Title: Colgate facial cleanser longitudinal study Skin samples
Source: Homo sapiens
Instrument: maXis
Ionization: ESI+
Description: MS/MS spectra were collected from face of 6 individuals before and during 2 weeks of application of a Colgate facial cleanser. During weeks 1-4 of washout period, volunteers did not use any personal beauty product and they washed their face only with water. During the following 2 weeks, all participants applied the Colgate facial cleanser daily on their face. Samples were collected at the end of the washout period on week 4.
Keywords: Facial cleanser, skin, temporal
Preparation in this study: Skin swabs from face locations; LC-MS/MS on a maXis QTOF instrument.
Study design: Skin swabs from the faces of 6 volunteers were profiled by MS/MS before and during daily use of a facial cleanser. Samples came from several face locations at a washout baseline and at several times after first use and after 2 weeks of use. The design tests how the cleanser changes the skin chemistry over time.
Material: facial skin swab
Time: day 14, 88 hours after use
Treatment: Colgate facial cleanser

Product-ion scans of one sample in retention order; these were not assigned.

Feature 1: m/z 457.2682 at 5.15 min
457.264 999
121.040 171
417.155 155
273.084 147
227.131 145
118.086 133
125.060 133
395.295 133
288.071 131
208.081 129
419.233 129
105.069 127
334.150 125
331.194 113
423.186 113
439.352 107
223.072 105
237.111 105
421.292 102
163.107 96
378.234 96
334.252 94
85.065 92
258.039 92
399.159 92
210.150 90
336.129 90
419.175 90
295.098 88
402.262 88
174.003 84
303.096 84
253.053 82
438.282 82
413.180 80
286.695 78

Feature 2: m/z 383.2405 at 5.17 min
381.258 999
383.236 543
326.269 160
324.260 142
213.000 112
299.247 106
253.161 105
345.273 101
303.222 97
368.277 93
259.085 89
332.215 89
325.206 87
188.012 78
339.314 76
366.244 76
381.214 76
204.992 73
320.196 73
184.089 70
219.135 70
284.153 70
314.212 62
361.158 62
104.074 60
359.133 59
291.127 57
171.007 51
338.301 51
341.162 41
317.210 35
325.132 33
158.091 30
257.298 28

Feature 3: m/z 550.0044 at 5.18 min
548.341 999
547.346 950
151.979 876
131.978 797
547.285 778
115.960 680
453.957 625
299.280 594
171.147 502
309.152 502
109.102 484
237.942 484
504.336 447
341.932 435
525.983 435
199.062 423
252.966 423
238.040 417
250.912 417
95.014 411
228.227 411
239.097 398
471.270 398
143.099 392
331.199 392
172.092 386
266.171 380
221.947 368
526.994 368
420.228 361
436.958 361
360.194 355
548.166 355
308.118 349
326.269 349
293.174 343

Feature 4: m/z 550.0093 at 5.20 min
547.350 999
115.961 816
321.935 713
433.940 497
145.130 474
227.922 464
307.187 394
526.989 389
95.086 385
109.103 366
548.290 342
174.076 328
120.088 319
407.688 319
330.969 314
538.509 314
175.989 310
471.320 300
265.143 291
351.292 291
113.958 286
508.988 272
99.082 267
313.146 258
265.177 253
257.155 244
307.146 244
379.236 244
527.505 244
473.971 239
130.094 235
386.218 235
337.107 230
360.921 230
379.296 230
236.963 225

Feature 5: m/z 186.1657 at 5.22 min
186.168 999
142.124 678
128.110 340
163.109 184
168.135 151
121.098 148
169.124 148
170.152 145
183.152 142
114.087 75
114.155 33

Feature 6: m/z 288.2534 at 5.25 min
288.249 999
268.261 895
269.267 244
270.240 137
270.265 130
111.109 108
111.080 105
246.103 97
235.194 93
271.178 93
269.167 88
233.274 82
228.200 79
251.259 79
173.067 75
239.259 75
96.091 73

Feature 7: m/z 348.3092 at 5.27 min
327.166 999
268.166 747
195.135 730
341.128 604
289.232 571
309.176 520
165.124 512
330.201 487
146.110 453
281.107 411
264.261 403
245.141 369
332.232 369
252.256 319
204.179 285
286.201 277
342.123 235
231.069 227
328.280 168
179.780 101

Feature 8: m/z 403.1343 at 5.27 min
229.941 999
398.126 639
380.117 604
211.935 568
375.107 523
259.133 507
300.163 365
357.104 358
113.963 348
131.974 343
400.125 315
163.070 258
277.149 220
255.107 218
382.134 211
362.106 208
230.934 204
381.115 194
385.259 189
374.108 175
176.108 170
296.089 170
105.034 166
177.033 163
129.004 159
282.145 156
251.128 147
289.073 142
399.120 142
181.120 140
339.153 137
167.050 135
257.116 135
111.967 133
207.132 130
239.115 130

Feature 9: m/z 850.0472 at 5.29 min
807.999 999
850.051 240
809.004 191
675.980 104
319.935 54
563.965 43
810.007 41
431.942 40
655.968 38
583.979 37
228.905 28
339.936 25
676.972 25
235.981 24
236.959 23
543.969 23
693.993 21
299.921 21
287.994 20
320.913 20
523.967 19
246.915 18
696.000 17
584.975 17
391.940 16
471.959 16
656.022 15
482.015 15
451.955 15
96.089 15
175.989 14
316.294 14
399.247 14
246.934 13
139.075 13
521.951 12

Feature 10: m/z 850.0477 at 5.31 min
808.000 999
850.045 420
809.005 139
675.980 98
451.953 50
563.964 42
411.940 33
695.980 33
655.961 32
342.919 27
810.031 25
583.979 23
236.962 23
452.940 23
523.948 21
159.117 20
245.933 20
247.022 19
319.933 19
370.968 19
564.966 19
431.951 18
586.955 17
165.129 16
441.985 16
271.939 16
227.920 15
302.175 15
432.923 15
234.970 15
248.916 15
616.332 15
254.972 14
315.125 14
551.226 14
563.914 14

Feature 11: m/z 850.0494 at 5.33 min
807.997 999
850.047 445
809.006 193
675.973 109
319.932 58
266.213 57
451.938 54
340.915 47
523.957 46
655.989 45
563.959 43
431.951 42
168.114 38
329.163 38
207.105 37
256.269 37
810.030 35
341.293 33
212.920 32
583.975 32
359.944 31
237.159 30
248.916 30
656.960 30
696.009 30
831.461 30
233.016 30
236.955 29
276.971 29
339.133 29
429.955 29
170.989 28
278.010 28
389.931 28
471.957 28
635.946 28

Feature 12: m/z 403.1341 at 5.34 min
259.133 999
380.118 981
211.928 798
398.123 639
114.971 554
300.161 434
131.971 427
229.941 385
277.154 374
375.123 357
271.116 346
193.131 290
335.037 282
399.126 279
249.023 258
381.169 251
163.111 247
377.118 247
113.968 244
401.313 240
201.128 236
180.110 233
193.918 233
237.109 226
222.129 222
271.248 222
357.201 215
282.885 205
361.140 205
383.146 191
183.085 187
282.137 184
255.159 180
295.220 180
164.078 176
260.140 176

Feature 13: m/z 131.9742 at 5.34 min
121.967 999
131.971 162

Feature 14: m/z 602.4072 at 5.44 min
288.290 999
270.278 288
289.289 202
337.103 155
344.313 142
271.280 87
225.007 74
600.398 67
240.264 66
308.296 55
252.263 54
415.047 54
326.309 43
309.296 41
249.045 40
250.150 40
263.208 40
167.143 37
199.094 36
109.068 36
274.180 35
231.076 35
343.124 34
335.192 34
336.145 33
95.085 32
378.203 32
435.300 32
151.145 31
210.108 31
333.201 31
568.136 30
352.029 28
107.083 27
535.065 27
338.092 27

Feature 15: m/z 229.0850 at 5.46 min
229.081 999
188.973 300
88.080 250
211.092 250
186.158 241
181.081 216
205.952 216
199.002 204
211.136 187
192.188 175
195.173 154
168.143 100
151.032 50

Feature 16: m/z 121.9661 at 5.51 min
121.965 999
103.955 108
105.328 17

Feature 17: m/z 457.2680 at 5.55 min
457.272 999
393.167 325
121.038 289
439.256 276
455.318 232
367.131 205
411.149 172
151.113 155
387.129 153
301.138 140
347.149 132
388.147 128
149.134 124
455.191 121
337.109 119
416.171 117
128.071 113
161.095 113
190.043 111
261.183 111
429.183 111
395.262 109
455.380 107
385.152 105
391.091 105
441.289 105
230.040 103
242.936 103
273.222 103
300.214 103
435.170 103
217.159 101
291.162 101
327.210 101
424.220 101
255.009 98

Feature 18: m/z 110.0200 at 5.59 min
99.015 999
77.997 871
98.880 285

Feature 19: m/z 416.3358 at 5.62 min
416.340 999
145.047 131
119.082 87
282.287 84
113.100 82
254.272 79
299.261 79
305.103 76
85.027 75
123.113 65
396.355 65
351.235 63
382.336 61
215.179 59
217.142 59
412.196 57
175.000 56
375.141 56
383.218 55
379.112 54
163.115 51
166.082 48
370.309 47
379.337 47
211.134 46
249.141 44
331.226 42
395.143 40
164.039 39
352.276 39
339.212 37
414.355 30
133.079 29
333.230 29
190.123 28
160.054 22

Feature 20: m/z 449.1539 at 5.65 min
303.160 999
371.279 811
445.146 499
444.151 441
406.132 374
421.133 274
426.143 250
383.120 239
447.347 199
446.338 183
428.129 156
292.209 147
372.281 139
401.130 139
184.124 136
199.173 136
304.167 133
283.135 120
302.999 119
192.105 117
405.157 116
290.174 114
447.263 113
344.200 111
428.175 111
229.065 109
429.238 108
446.162 108
422.158 102
442.179 100
373.739 97
101.073 95
365.069 95
373.162 95
402.136 95
378.159 94

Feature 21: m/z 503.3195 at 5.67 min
503.314 999
458.176 145
205.035 82
267.156 79
300.302 71
156.075 70
204.163 69
413.134 66
455.147 60
175.109 59
463.173 59
461.165 58
179.143 57
233.071 57
363.268 57
367.244 55
483.310 52
488.399 51
200.121 47
346.203 47
325.156 46
229.062 46
369.070 46
437.066 45
201.175 44
441.164 44
291.152 42
294.025 42
187.133 40
453.335 40
147.039 39
344.244 37
383.223 36
501.291 36
421.127 35
440.142 35

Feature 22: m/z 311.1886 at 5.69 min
293.211 999
309.166 225
294.216 160
275.202 158
142.999 146
232.225 135
100.121 116
91.053 94
211.157 80
221.075 80
266.247 79
292.246 78
191.161 77
174.005 70
153.004 65
243.177 64
123.119 63
213.066 63
143.105 62
252.167 60
128.145 58
170.172 58
185.154 57
203.127 57
97.102 53
121.100 53
195.099 53
231.197 52
247.203 48
252.232 44
271.028 43
295.220 31

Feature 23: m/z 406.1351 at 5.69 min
303.161 999
383.117 440
344.186 271
304.164 206
401.127 169
191.039 144
385.153 135
345.186 133
214.129 129
199.166 123
285.147 111
326.173 109
321.169 105
163.069 90
227.185 90
128.151 89
241.122 89
245.055 88
266.182 88
291.198 77
191.179 75
255.216 75
200.098 74
256.111 73
390.325 73
342.191 70
175.006 69
195.095 69
175.099 67
217.192 66
366.129 66
189.048 65
284.281 65
309.151 65
263.163 63
317.201 59

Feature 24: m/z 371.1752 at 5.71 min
311.143 999
313.141 349
312.148 204
314.145 99
313.239 88
85.029 87
268.263 77
371.170 75
293.211 67
192.022 49
147.066 47
144.105 45
211.150 45
369.255 43
110.104 42
114.134 39
174.015 39
175.011 39
349.970 39
245.240 38
187.135 37
81.072 36
185.045 36
141.146 35
199.063 35
160.131 34
140.140 34
133.062 31
302.286 31
331.218 31
243.077 30
347.200 30
336.130 29
290.283 28
259.188 27
354.304 25

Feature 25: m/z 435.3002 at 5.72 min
291.181 999
116.070 988
121.042 929
275.164 893
418.267 893
197.083 858
195.104 846
220.140 846
299.180 846
85.025 834
160.045 811
167.140 811
326.215 799
417.270 799
319.130 776
371.159 764
355.212 753
95.084 717
396.220 717
389.314 694
113.961 682
154.996 670
232.172 670
235.124 635
350.226 635
194.095 611
233.113 611
347.188 611
252.926 599
367.156 588
218.144 576
265.107 564
121.096 552
224.039 541
107.084 529
180.070 529

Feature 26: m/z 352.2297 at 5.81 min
352.229 999
95.083 660
231.210 473
294.994 350
147.114 311
259.213 297
328.162 282
325.139 258
151.094 244
133.102 240
333.158 230
350.250 219
156.992 212
221.015 208
232.208 208
327.161 208
326.127 201
202.082 184
162.133 180
285.164 180
137.131 176
195.125 176
160.043 173
172.957 173
274.138 173
328.185 173
109.095 169
235.127 166
279.235 162
350.210 162
331.197 159
332.141 155
286.080 152
265.194 148
293.207 145
317.244 145

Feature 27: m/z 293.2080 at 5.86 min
293.206 999
291.187 266
275.257 142
121.093 140
283.185 131
271.095 128
253.079 124
179.049 117
163.075 115
276.068 93
269.999 90
277.221 90
231.169 86
173.126 74
249.209 72
202.106 70
208.983 70
277.199 66
183.046 65
201.012 56
221.193 49
275.230 27
272.851 25

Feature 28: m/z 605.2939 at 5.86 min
605.290 999
525.395 121
603.388 114
337.108 91
249.147 90
485.352 89
280.196 81
602.414 80
589.379 79
366.109 77
585.013 75
177.108 68
389.254 65
293.128 64
277.156 63
599.324 62
281.208 60
294.199 60
420.286 60
340.237 59
561.352 58
319.233 57
221.134 57
243.237 57
200.125 54
161.105 53
281.052 53
336.211 53
398.293 52
531.336 52
542.100 52
227.145 50
331.191 50
394.177 50
467.331 50
348.184 49

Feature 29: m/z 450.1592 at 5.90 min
347.188 999
427.144 522
348.190 283
329.175 171
409.132 169
303.164 98
345.194 84
410.137 77
285.147 61
428.153 50
319.117 43
211.038 41
346.200 41
160.989 40
121.042 38
215.180 38
293.213 37
179.105 37
235.091 37
162.990 35
214.135 35
192.122 34
228.080 34
304.160 34
258.963 33
447.270 31
283.134 31
286.180 31
205.052 30
305.174 30
347.903 30
389.225 30
125.094 29
195.048 29
199.044 29
261.226 28

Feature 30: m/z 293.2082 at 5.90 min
293.207 999
291.197 235
250.977 134
151.094 98
176.153 98
249.213 86
107.083 70
279.160 68
185.156 65
200.985 65
274.187 64
93.069 63
231.206 51
257.189 51
144.957 48
223.131 40
290.159 36
